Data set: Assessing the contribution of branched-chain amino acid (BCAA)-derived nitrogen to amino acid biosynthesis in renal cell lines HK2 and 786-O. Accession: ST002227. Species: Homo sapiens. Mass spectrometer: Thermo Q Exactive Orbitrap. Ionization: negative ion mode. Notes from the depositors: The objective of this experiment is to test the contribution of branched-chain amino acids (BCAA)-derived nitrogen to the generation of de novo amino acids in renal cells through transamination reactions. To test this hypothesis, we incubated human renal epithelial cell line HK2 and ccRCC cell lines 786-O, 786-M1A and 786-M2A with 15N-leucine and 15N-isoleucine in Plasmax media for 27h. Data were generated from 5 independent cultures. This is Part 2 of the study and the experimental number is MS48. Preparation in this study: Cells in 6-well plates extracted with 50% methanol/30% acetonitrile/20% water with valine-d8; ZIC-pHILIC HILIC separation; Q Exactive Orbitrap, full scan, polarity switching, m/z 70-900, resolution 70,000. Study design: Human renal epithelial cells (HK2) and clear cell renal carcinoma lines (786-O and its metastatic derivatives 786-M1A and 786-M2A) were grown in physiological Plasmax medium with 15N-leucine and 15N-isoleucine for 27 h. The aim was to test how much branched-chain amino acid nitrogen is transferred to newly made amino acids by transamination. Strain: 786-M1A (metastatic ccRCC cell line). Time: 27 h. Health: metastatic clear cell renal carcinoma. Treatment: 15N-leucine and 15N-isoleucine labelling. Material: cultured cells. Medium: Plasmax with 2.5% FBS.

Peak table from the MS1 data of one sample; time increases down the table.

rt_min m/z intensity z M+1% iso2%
10.59 94.038 2.1e5 - - -
10.59 297.046 2.0e5 - - -
10.59 254.077 1.8e5 - - -
10.59 149.096 1.7e5 - - -
10.59 491.076 1.7e5 - - -
10.59 236.976 1.6e5 - - -
10.59 93.001 1.5e5 - - -
10.59 273.092 1.5e5 - - -
10.59 305.932 6.8e4 - - -
10.59 434.086 5.4e4 - - -
10.61 231.061 5.1e5 - - -
10.61 234.978 3.8e5 - - -
10.61 196.866 2.6e5 - - -
10.61 205.048 2.3e5 - - -
10.61 112.051 1.9e5 - - -
10.61 91.040 8.4e4 - - -
10.63 337.062 6.0e5 - - -
10.63 204.050 4.2e5 - - -
10.63 331.045 3.4e5 - - -
10.63 98.024 3.4e5 - - -
10.63 152.035 3.1e5 - - -
10.63 498.089 2.9e5 - - -
10.63 519.073 9.3e4 - - -
10.65 147.060 4.0e5 - - -
10.65 338.058 2.8e5 - - -
10.65 215.960 2.1e5 - - -
10.65 357.133 2.1e5 - - -
10.65 76.521 2.0e5 - - -
10.65 232.058 1.4e5 - - -
10.65 128.050 8.8e4 - - -
10.65 484.114 8.2e4 - - -
10.67 146.067 4.8e5 - - -
10.67 147.025 3.8e5 - - -
10.67 96.009 3.0e5 - - -
10.67 208.019 2.2e5 - - -
10.67 146.076 2.1e5 - - -
10.67 306.025 2.0e5 - - -
10.67 250.092 1.3e5 - - -
10.69 267.071 5.3e5 - - -
10.69 129.092 5.2e5 - - -
10.69 521.131 4.5e5 - - -
10.69 115.040 2.7e5 - - -
10.69 146.093 2.5e5 - - -
10.69 201.980 1.9e5 - - -
10.69 143.071 1.7e5 - - -
10.69 203.000 1.6e5 - - -
10.69 102.064 1.5e5 - - -
10.71 383.083 5.3e5 - - -
10.71 184.001 1.6e5 - - -
10.71 265.147 1.1e5 - - -
10.71 186.025 1.0e5 - - -
10.74 245.970 6.4e5 - - -
10.74 125.900 5.5e5 - - -
10.74 261.072 4.6e5 - - -
10.74 183.970 3.4e5 - - -
10.74 361.101 2.5e5 - - -
10.74 283.263 2.0e5 - - -
10.74 239.059 1.6e5 - - -
10.74 243.061 1.5e5 - - -
10.74 543.113 1.3e5 - - -
10.74 133.014 1.2e5 - - -
10.74 506.096 1.1e5 - - -
10.74 317.073 1.1e5 - - -
10.74 379.977 1.0e5 - - -
10.74 362.097 8.1e4 - - -
10.74 360.041 5.2e4 - - -
10.76 121.040 5.1e5 - - -
10.76 397.987 3.2e5 - - -
10.76 359.044 1.6e5 - - -
10.76 246.967 1.2e5 - - -
10.76 384.079 1.1e5 - - -
10.76 302.098 1.0e5 - - -
10.76 507.094 9.6e4 - - -
10.76 192.022 9.0e4 - - -
10.76 194.081 8.8e4 - - -
10.76 562.034 8.8e4 - - -
10.76 78.958 6.9e4 - - -
10.78 174.040 7.1e5 - - -
10.78 236.030 4.7e5 - - -
10.78 388.012 3.3e5 - - -
10.78 321.007 3.0e5 1 31 -
10.78 684.082 2.4e5 - - -
10.78 471.104 2.2e5 - - -
10.78 225.098 1.9e5 - - -
10.78 219.170 1.7e5 - - -
10.78 405.064 1.2e5 - - -
10.78 203.834 1.1e5 - - -
10.78 451.085 9.4e4 - - -
10.78 233.029 7.6e4 - - -
10.78 240.044 7.6e4 - - -
10.78 140.011 7.4e4 - - -
10.78 574.099 7.4e4 - - -
10.80 103.999 6.9e5 - - -
10.80 115.003 4.3e5 - - -
10.80 189.076 1.3e5 - - -
10.80 398.985 1.1e5 - - -
10.80 169.065 1.0e5 - - -
10.80 219.163 9.8e4 - - -
10.80 242.103 9.4e4 - - -
10.80 281.248 9.3e4 - - -
